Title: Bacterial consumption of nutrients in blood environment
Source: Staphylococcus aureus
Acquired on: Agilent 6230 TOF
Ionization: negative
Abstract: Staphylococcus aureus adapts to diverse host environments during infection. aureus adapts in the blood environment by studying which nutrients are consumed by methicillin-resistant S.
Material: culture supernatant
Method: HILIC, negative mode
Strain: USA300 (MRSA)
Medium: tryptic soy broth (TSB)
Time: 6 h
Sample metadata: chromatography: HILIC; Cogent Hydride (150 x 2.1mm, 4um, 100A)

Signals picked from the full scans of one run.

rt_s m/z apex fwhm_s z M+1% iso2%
318 116.071 4.1e4 6 1 8 -
318 727.957 3.4e4 5 1 16 -
318 523.995 3.4e4 5 - - -
318 795.944 3.0e4 5 - - -
318 162.075 2.8e4 4 - - -
318 863.932 2.5e4 5 1 29 -
318 931.919 2.1e4 5 1 22 -
318 999.906 1.9e4 5 1 25 -
318 794.400 1.7e4 6 - - -
318 862.389 1.6e4 6 - - -
318 255.131 1.6e4 5 - - -
318 1135.880 1.6e4 5 1 28 -
318 726.414 1.5e4 5 - - -
318 1067.893 1.5e4 5 1 25 -
318 828.395 1.5e4 6 - - -
318 760.408 1.5e4 6 - - -
318 896.381 1.4e4 8 - - -
318 998.363 1.4e4 6 1 23 -
318 391.106 1.3e4 5 - - -
318 692.420 1.3e4 6 - - -
318 964.370 1.3e4 7 - - -
318 459.093 1.3e4 4 - - -
318 930.375 1.2e4 8 2 56 -
318 1100.345 1.2e4 7 - - -
318 658.426 1.2e4 6 - - -
318 1134.337 1.1e4 7 1 33 -
318 516.079 1.1e4 5 - - -
318 1066.349 1.0e4 6 2 65 -
318 1168.332 1.0e4 8 - - -
318 323.119 1.0e4 5 - - -
318 527.081 8.4e3 5 - - -
318 663.054 8.1e3 4 - - -
318 897.924 7.9e3 5 - - -
318 726.899 7.7e3 4 - - -
318 1169.874 7.5e3 5 - - -
318 799.028 7.2e3 4 - - -
318 1101.886 7.0e3 5 - - -
318 862.883 6.8e3 4 - - -
318 240.927 6.5e3 6 - - -
318 760.912 6.3e3 5 - - -
318 964.873 6.1e3 6 - - -
318 761.953 6.0e3 4 - - -
318 1032.863 5.8e3 7 - - -
318 462.177 5.8e3 4 - - -
318 496.101 5.7e3 8 - - -
319 238.930 1.8e4 7 - - -
319 448.091 1.4e4 7 - - -
319 1032.358 1.1e4 8 1 28 -
319 701.311 9.8e3 8 1 40 -
319 794.888 7.7e3 4 - - -
319 584.066 7.0e3 5 - - -
319 613.208 5.7e3 7 - - -
320 380.104 2.2e4 8 1 21 -
320 633.324 1.7e4 7 - - -
320 428.113 9.0e3 9 - - -
320 670.229 7.8e3 11 - - -
320 602.242 7.3e3 10 - - -
320 534.253 7.0e3 12 - - -
320 292.053 6.0e3 4 - - -
322 758.865 3.1e4 45 1 13 -
322 962.827 2.4e4 17 - - -
322 1098.802 1.8e4 15 - - -
322 861.850 1.1e4 47 1 37 -
322 657.385 8.2e3 43 - - -
322 623.393 7.5e3 22 - - -
322 1155.460 6.3e3 16 - - -
323 793.361 9.5e3 41 - - -
323 1025.805 6.2e3 13 - - -
323 1059.798 6.0e3 11 - - -
324 1133.296 7.7e3 17 - - -
324 957.818 7.2e3 12 - - -
325 1093.795 5.7e3 11 - - -
326 787.849 7.8e3 14 - - -
326 923.830 6.9e3 24 - - -
326 889.828 6.7e3 11 - - -
327 793.862 1.3e4 62 - - -
327 1195.780 5.9e3 10 1 55 -
328 685.141 9.7e3 13 1 32 -
329 753.130 6.8e3 12 - - -
329 821.844 6.5e3 16 - - -
330 617.153 2.6e4 12 1 27 -
330 991.815 6.4e3 14 - - -
331 244.129 3.0e4 23 - - -
332 312.117 2.5e4 23 1 21 -
334 1127.333 7.2e3 15 1 48 -
336 849.918 1.1e4 11 - - -
336 1025.351 8.7e3 13 - - -
336 1093.338 8.0e3 14 - - -
336 1053.879 7.1e3 11 - - -
336 651.420 5.7e3 12 - - -
337 102.055 2.0e4 11 - - -
337 441.993 1.2e4 11 - - -
337 787.395 1.0e4 12 - - -
337 917.905 9.9e3 11 - - -
337 577.967 9.3e3 10 - - -
337 855.383 9.0e3 12 - - -
337 923.371 9.0e3 13 - - -
337 889.377 8.9e3 13 - - -
337 991.358 8.0e3 14 - - -
337 1161.326 7.2e3 15 - - -
337 148.060 6.9e3 12 - - -
337 515.178 6.3e3 11 - - -
337 431.063 6.2e3 9 - - -
337 1195.321 6.2e3 17 - - -
337 1059.825 6.0e3 7 - - -
338 238.028 4.1e4 11 1 9 -
338 295.139 3.2e4 11 1 19 -
338 374.005 1.5e4 11 - - -
338 781.929 1.2e4 11 - - -
338 645.955 1.1e4 10 - - -
338 957.365 9.0e3 12 - - -
338 363.076 9.0e3 6 - - -
338 447.191 7.3e3 11 - - -
338 1189.856 6.8e3 12 - - -
338 295.086 6.4e3 9 - - -
338 1093.815 5.9e3 10 1 42 -
339 306.017 2.2e4 10 - - -
339 201.980 2.0e4 11 - - -
339 394.120 1.3e4 23 - - -
339 713.942 1.3e4 10 - - -
339 985.891 8.7e3 10 - - -
339 821.389 8.5e3 11 - - -
339 753.401 8.2e3 12 - - -
339 719.407 8.0e3 11 - - -
339 509.980 7.7e3 12 - - -
339 685.413 6.9e3 13 - - -
339 1161.808 6.4e3 9 - - -
340 258.144 2.5e4 24 1 17 -
340 326.132 1.9e4 25 1 16 -
340 220.072 1.1e4 11 - - -
340 1059.345 9.1e3 13 - - -
340 462.109 8.4e3 20 - - -
340 1121.866 7.5e3 11 - - -
341 238.085 1.1e4 15 - - -
342 889.837 7.1e3 23 - - -
344 787.848 8.3e3 58 1 53 -
344 719.860 7.6e3 77 1 57 -
344 957.817 7.3e3 22 1 51 -
344 1059.798 7.2e3 17 - - -
344 461.151 7.1e3 20 - - -
345 821.840 8.7e3 43 1 54 -
345 753.854 8.0e3 63 - - -
345 889.826 7.7e3 28 - - -
345 1025.804 7.2e3 20 1 61 -
346 651.871 8.4e3 80 - - -
346 855.836 8.1e3 70 - - -
346 918.807 7.3e3 70 - - -
346 1161.781 6.7e3 15 1 59 -
348 1127.786 6.1e3 17 - - -
349 216.933 2.0e4 13 1 14 80
349 923.821 7.1e3 44 1 62 -
349 1093.795 6.5e3 19 1 65 -
350 154.975 7.6e3 36 - - -
350 991.809 6.8e3 18 - - -
353 484.999 6.1e3 16 - - -
354 756.948 6.1e3 15 - - -
355 213.048 3.6e4 14 - - -
355 688.959 7.1e3 12 - - -
355 620.973 6.3e3 13 - - -
356 281.035 2.3e4 13 - - -
356 349.027 1.2e4 13 - - -
356 417.011 7.6e3 14 - - -
357 145.060 3.7e4 13 1 8 -
358 685.865 9.1e3 75 - - -
358 270.145 7.4e3 15 - - -
358 355.073 6.1e3 14 - - -
359 219.097 2.8e4 13 - - -
359 287.085 1.0e4 13 - - -
360 257.075 1.9e4 14 - - -
360 175.071 7.0e3 22 - - -
360 111.868 6.4e3 7 - - -
361 189.087 3.7e4 14 1 13 -
361 984.350 7.1e3 24 - - -
362 220.075 1.0e4 9 - - -
362 325.063 9.5e3 15 - - -
362 848.374 7.5e3 25 - - -
362 950.356 7.2e3 24 - - -
362 916.363 7.0e3 26 - - -
362 338.133 6.5e3 13 - - -
362 1175.834 6.4e3 21 1 47 -
362 1018.347 6.0e3 25 - - -
362 243.062 6.0e3 12 - - -
363 265.129 8.8e3 32 - - -
363 571.162 7.3e3 21 - - -
363 1039.863 7.2e3 23 - - -
363 712.400 7.0e3 24 - - -
363 580.260 6.2e3 18 1 41 -
364 84.009 1.0e4 88 - - -
364 971.876 7.7e3 22 - - -
364 427.977 6.9e3 24 - - -
364 225.058 5.9e3 8 - - -
365 295.140 3.4e4 28 - - -
365 435.187 1.6e4 29 - - -
365 551.318 1.1e4 23 - - -
365 903.889 9.9e3 22 - - -
365 359.989 9.6e3 23 - - -
365 157.024 8.4e3 4 - - -
365 1107.851 7.3e3 21 - - -
366 699.925 1.2e4 23 - - -
366 1138.439 1.1e4 14 1 56 -
366 225.013 7.6e3 24 - - -
366 118.050 6.2e3 21 - - -
367 345.120 9.8e3 30 - - -
367 631.939 7.9e3 26 - - -
367 780.387 7.9e3 25 - - -
367 563.951 7.2e3 24 - - -
367 882.370 6.9e3 26 - - -
368 199.068 3.4e4 18 - - -
368 503.171 2.2e4 19 1 28 -
368 292.001 1.9e4 21 - - -
368 767.913 1.2e4 24 - - -
368 267.065 8.1e3 10 - - -
368 309.129 6.7e3 13 - - -
369 88.040 3.5e4 21 - - -
369 335.045 8.8e3 18 - - -
369 746.394 6.9e3 24 2 52 -
369 186.037 6.3e3 23 - - -
369 609.557 6.1e3 30 - - -
370 814.383 7.3e3 26 - - -
371 187.964 1.9e4 26 - - -
371 86.986 1.4e4 77 - - -
371 582.528 9.3e3 34 - - -
371 617.877 6.9e3 78 - - -
371 296.141 6.8e3 26 - - -
371 301.106 6.4e3 25 - - -
372 362.202 6.7e3 22 - - -
373 396.099 1.9e4 26 - - -
373 170.943 1.7e4 61 - - -
373 134.046 1.7e4 27 - - -
373 835.901 1.0e4 25 1 24 -
373 352.161 8.2e3 22 - - -
373 506.334 7.0e3 102 - - -
373 376.903 5.9e3 86 - - -
374 328.111 3.2e4 24 1 17 -
374 581.525 2.2e4 29 - - -
374 129.975 2.1e4 67 - - -
374 442.893 1.7e4 79 - - -
374 136.982 1.6e4 76 - - -
374 459.325 1.4e4 199 - - -
374 580.866 1.0e4 49 - - -
374 464.087 9.7e3 25 - - -
374 444.891 7.4e3 52 - - -
374 283.081 5.8e3 29 - - -
375 648.854 8.0e3 65 - - -
376 102.956 3.4e4 78 - - -
376 510.880 1.9e4 75 1 16 43
376 65.999 1.4e4 73 - - -
376 220.072 1.2e4 19 - - -
377 646.855 2.3e4 67 - - -
377 714.843 2.0e4 71 - - -
377 306.918 1.8e4 56 - - -
377 374.905 1.7e4 76 - - -
377 104.953 1.2e4 80 - - -
377 312.101 1.1e4 9 - - -
377 180.053 1.1e4 29 - - -
377 521.326 9.3e3 36 - - -
377 197.962 7.7e3 65 - - -
377 137.968 7.6e3 60 - - -
377 251.100 7.0e3 45 - - -
377 172.942 6.9e3 72 - - -
377 745.482 6.2e3 33 - - -
377 226.069 6.1e3 53 - - -
378 61.988 2.3e4 68 - - -
378 57.976 1.5e4 74 - - -
378 699.476 8.3e3 64 1 63 -
378 784.830 5.7e3 74 - - -
379 505.331 1.7e4 101 - - -
379 380.093 8.9e3 19 - - -
380 649.512 2.7e4 64 1 48 13
380 578.868 2.5e4 68 - - -
380 782.831 1.4e4 75 - - -
380 177.066 1.2e4 77 - - -
380 716.842 7.3e3 73 - - -
380 240.087 6.7e3 80 - - -
380 308.916 6.6e3 55 - - -
381 248.039 1.4e4 61 - - -
381 850.818 1.1e4 79 - - -
381 137.967 8.2e3 11 - - -
381 677.544 7.9e3 65 1 49 -
381 141.923 6.4e3 93 - - -
383 154.035 6.1e3 68 - - -
383 708.171 5.8e3 18 1 41 -
384 572.195 1.5e4 17 1 39 -
384 133.922 1.4e4 54 - - -
384 640.183 1.0e4 18 1 34 -
384 550.214 9.7e3 15 1 41 -
384 146.923 9.1e3 55 - - -
384 172.022 8.3e3 15 - - -
384 127.014 6.0e3 84 - - -
385 1065.925 1.5e4 52 - - -
385 258.145 8.4e3 9 - - -
386 145.923 2.6e4 54 - - -
386 145.060 1.4e4 4 - - -
386 213.047 9.9e3 9 - - -
387 115.920 2.1e4 84 - - -
387 625.335 8.4e3 22 1 56 -
387 281.036 7.5e3 9 - - -
387 518.147 6.5e3 18 - - -
387 104.034 5.9e3 16 - - -
388 130.929 8.3e3 47 - - -
388 219.096 6.5e3 25 - - -
389 142.927 1.3e4 53 - - -
390 132.867 4.8e4 50 - - -
390 218.935 2.1e4 54 - - -
390 136.862 1.9e4 51 - - -
390 586.135 5.8e3 21 - - -
391 116.926 1.1e4 51 - - -
391 369.138 6.0e3 22 - - -
394 958.971 8.0e3 70 - - -
395 1037.998 6.7e3 118 - - -
398 154.974 8.0e3 46 - - -
400 740.491 9.5e3 15 1 55 -
402 808.834 1.0e4 34 - - -
402 142.011 9.5e3 15 - - -
403 915.594 2.3e4 16 1 55 24
403 740.846 1.3e4 31 1 26 -
403 273.070 9.6e3 20 - - -
403 209.999 6.3e3 15 - - -
404 876.823 6.2e3 29 - - -
405 594.843 6.9e3 30 - - -
405 503.167 6.5e3 14 - - -
406 118.050 1.2e4 14 - - -
406 254.026 7.6e3 13 - - -
407 186.037 1.4e4 12 - - -
407 413.108 6.7e3 11 - - -
408 205.081 3.1e4 30 - - -
408 672.858 1.7e4 33 - - -
408 549.166 9.6e3 16 - - -
409 730.818 6.3e3 34 - - -
409 662.830 6.2e3 35 - - -
410 604.870 1.9e4 32 1 19 -
411 364.131 1.0e4 29 - - -
412 536.883 2.1e4 32 1 14 -
412 563.182 8.2e3 17 1 34 -
413 154.976 8.7e3 48 - - -
414 468.896 2.0e4 30 - - -
416 237.984 3.4e4 52 - - -
416 573.318 7.8e3 59 1 46 -
416 441.053 7.4e3 39 - - -
417 1037.988 6.0e3 11 - - -
417 526.856 5.8e3 31 - - -
418 243.059 4.3e4 14 1 12 -
418 301.149 2.5e4 16 1 17 -
418 400.908 2.4e4 32 - - -
418 311.046 2.1e4 14 - - -
418 756.820 9.5e3 23 - - -
418 824.809 6.6e3 24 - - -
418 142.978 5.7e3 72 - - -
419 363.127 4.9e4 27 - - -
419 379.122 3.1e4 16 1 21 -
419 182.984 6.1e3 30 - - -
420 157.011 6.9e3 46 - - -
420 265.130 6.5e3 15 - - -
421 313.097 2.0e4 10 1 20 -
421 267.092 8.1e3 14 - - -
421 306.078 6.0e3 53 - - -
421 413.163 5.8e3 19 - - -
422 381.084 3.8e4 10 1 20 10
422 617.275 7.7e3 17 1 40 -
422 226.076 6.2e3 9 - - -
423 279.070 3.5e4 15 - - -
423 373.065 2.0e4 33 - - -
423 620.844 1.2e4 21 1 18 23
424 305.077 3.8e4 32 - - -
424 211.082 2.6e4 15 1 15 -
424 345.175 1.7e4 15 1 20 -
424 666.345 1.5e4 15 1 39 -
424 688.328 1.4e4 13 2 75 -
424 304.033 6.9e3 18 - - -
424 165.074 6.5e3 30 - - -
424 280.094 6.4e3 17 - - -
425 337.151 2.6e4 7 1 20 -
425 405.140 2.3e4 7 1 19 -
425 552.857 1.3e4 20 - - -
425 349.168 1.3e4 9 1 24 -
425 718.373 1.0e4 6 1 41 -
425 449.236 6.8e3 8 - - -
425 417.159 6.1e3 8 - - -
425 251.098 5.7e3 48 - - -
426 420.149 3.2e4 8 1 23 -
426 511.255 2.4e4 7 1 29 -
426 332.920 2.4e4 27 - - -
426 650.386 1.8e4 7 1 41 -
426 484.869 1.3e4 19 - - -
426 636.819 9.3e3 11 - - -
426 704.806 7.9e3 15 - - -
426 772.794 6.9e3 18 - - -
427 352.161 4.0e4 6 1 22 -
427 306.155 1.9e4 7 - - -
427 416.882 1.6e4 11 - - -
427 349.111 1.5e4 8 - - -
427 500.844 1.3e4 7 - - -
427 568.830 1.0e4 7 - - -
427 652.794 9.2e3 6 - - -
427 720.780 9.0e3 5 - - -
427 426.234 6.4e3 6 - - -
427 788.768 5.7e3 5 - - -
428 348.895 2.4e4 14 - - -
428 281.124 1.1e4 9 - - -
428 442.227 1.0e4 8 - - -
